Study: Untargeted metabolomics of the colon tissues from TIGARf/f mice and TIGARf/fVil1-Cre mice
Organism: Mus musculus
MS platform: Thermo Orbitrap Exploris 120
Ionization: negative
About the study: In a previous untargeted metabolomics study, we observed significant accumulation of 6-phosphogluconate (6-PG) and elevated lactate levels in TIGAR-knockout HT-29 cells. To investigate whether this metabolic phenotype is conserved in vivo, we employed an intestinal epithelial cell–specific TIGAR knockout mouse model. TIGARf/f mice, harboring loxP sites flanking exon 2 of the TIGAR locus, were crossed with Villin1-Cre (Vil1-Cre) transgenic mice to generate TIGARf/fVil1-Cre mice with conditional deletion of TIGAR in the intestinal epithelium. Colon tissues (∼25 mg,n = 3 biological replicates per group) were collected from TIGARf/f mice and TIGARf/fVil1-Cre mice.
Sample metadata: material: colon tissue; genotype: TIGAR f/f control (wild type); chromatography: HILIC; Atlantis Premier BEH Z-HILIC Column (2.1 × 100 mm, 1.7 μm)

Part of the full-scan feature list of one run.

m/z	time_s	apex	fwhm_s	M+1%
235.974	370	5.9e5	5	-
539.947	370	5.6e5	2	41
408.011	370	5.4e5	3	-
293.486	370	5.4e5	3	-
342.995	370	5.2e5	1	-
72.993	370	4.4e5	4	-
583.966	370	4.2e5	2	-
313.476	370	3.8e5	3	-
770.024	370	3.6e5	3	-
229.047	370	1.5e6	3	-
535.946	370	1.1e6	4	58
545.968	370	9.6e5	4	29
523.990	370	7.4e5	4	-
284.978	370	6.2e5	4	31
312.464	370	6.0e5	3	-
272.481	370	5.6e5	4	-
798.930	370	5.1e5	3	-
260.861	370	4.8e5	4	-
337.000	370	4.7e5	3	-
301.475	370	4.1e5	3	-
325.184	370	4.0e5	4	-
591.981	370	3.8e5	3	-
306.077	370	3.1e6	3	12
241.060	370	2.5e6	4	-
609.961	370	1.8e6	6	-
236.023	370	1.7e6	3	-
147.030	370	1.2e6	5	-
304.079	370	9.9e5	3	-
393.490	370	9.7e5	2	39
800.431	370	9.1e5	3	59
519.052	370	5.5e5	2	-
528.291	370	5.3e5	3	131
261.073	370	3.6e5	4	-
339.199	370	3.5e5	4	-
271.464	370	3.3e5	4	-
218.013	371	4.7e5	4	-
312.459	371	4.1e5	3	-
243.028	371	3.5e5	3	-
384.508	371	3.5e5	4	-
754.217	371	3.3e5	3	-
648.992	371	3.3e5	3	-
393.072	371	2.4e6	2	14
538.949	371	9.7e5	3	-
257.078	371	8.0e5	2	-
116.929	371	5.7e5	8	-
368.999	371	4.8e5	5	-
318.989	371	3.3e5	2	-
320.062	371	7.7e5	3	-
293.459	371	4.3e5	4	-
610.963	371	4.3e5	6	-
158.939	371	3.9e5	4	-
173.009	371	8.4e5	1	-
261.979	372	5.5e5	3	-
96.960	372	1.6e6	2	-
543.944	372	3.6e5	8	-
112.052	373	1.3e6	2	-
96.970	373	2.5e6	2	-
400.049	373	5.7e5	4	15
168.989	374	1.3e6	14	-
397.103	374	7.1e5	3	15
88.040	374	1.2e6	2	-
78.959	374	3.6e6	4	-
244.952	374	5.9e5	3	-
226.942	375	1.6e6	4	4
194.906	375	6.6e5	6	-
288.959	375	5.3e5	3	-
394.924	375	4.9e5	2	-
290.034	375	3.4e5	7	-
96.970	375	3.5e6	2	-
370.978	375	2.7e6	2	8
173.009	375	8.5e5	2	-
196.895	375	5.2e5	4	-
74.025	375	4.3e5	4	-
166.975	375	3.4e5	5	-
284.911	375	2.0e6	3	-
381.048	375	5.6e5	4	13
363.037	376	5.1e5	4	14
254.991	376	4.4e5	2	-
88.040	376	1.2e6	4	-
206.968	376	4.6e5	4	-
304.061	376	3.4e5	14	-
229.047	376	7.8e5	3	8
88.988	376	6.0e5	3	-
338.066	377	2.6e6	2	11
303.083	377	3.6e5	6	18
115.004	377	2.4e6	7	-
154.975	377	4.3e5	4	-
317.099	378	1.3e6	3	12
236.988	378	4.9e5	6	-
289.068	378	8.1e5	4	13
271.057	379	3.1e6	4	13
87.009	379	1.7e6	3	-
74.025	379	3.7e5	2	-
112.052	379	1.3e6	6	-
416.142	379	4.3e5	4	18
87.009	380	2.3e6	1	-
85.029	380	1.2e6	3	-
141.017	380	1.1e6	9	-
78.959	380	1.0e6	3	-
193.024	380	1.0e6	1	-
